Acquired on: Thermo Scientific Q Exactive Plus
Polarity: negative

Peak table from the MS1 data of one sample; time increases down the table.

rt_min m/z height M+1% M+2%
13.58 424.319 2.1e5 - -
13.58 678.137 2.0e5 20 -
13.58 930.270 1.9e5 - -
13.58 1020.262 1.1e5 43 -
13.58 342.266 1.0e5 - -
13.58 685.466 9.8e4 - -
13.58 438.173 8.6e4 - -
13.58 998.239 7.6e4 - -
13.59 333.221 2.8e5 - -
13.59 382.261 2.6e5 - -
13.59 645.028 2.6e5 - -
13.59 891.257 2.0e5 - -
13.59 647.025 1.8e5 - -
13.59 413.267 1.6e5 - -
13.59 396.238 1.4e5 - -
13.59 908.248 1.2e5 - -
13.59 372.276 1.0e5 - -
13.59 265.218 9.2e4 25 -
13.59 335.219 8.9e4 - -
13.59 673.063 8.0e4 - -
13.61 538.180 5.2e5 39 16
13.61 298.240 5.2e5 16 -
13.61 481.301 3.3e5 31 -
13.61 348.222 1.8e5 19 -
13.61 1045.264 1.7e5 30 -
13.61 435.153 1.7e5 26 -
13.61 84.008 1.6e5 - -
13.61 994.267 1.4e5 - -
13.61 817.579 1.2e5 50 -
13.61 1084.255 7.1e4 - -
13.61 764.193 6.0e5 27 -
13.61 366.266 4.4e5 - -
13.61 742.150 3.0e5 - -
13.61 284.224 2.5e5 27 -
13.61 955.255 1.1e5 - -
13.61 405.277 9.4e4 - -
13.61 715.131 8.7e4 - -
13.61 972.245 8.5e4 - -
13.61 523.366 8.0e4 34 -
13.63 353.232 5.5e5 17 -
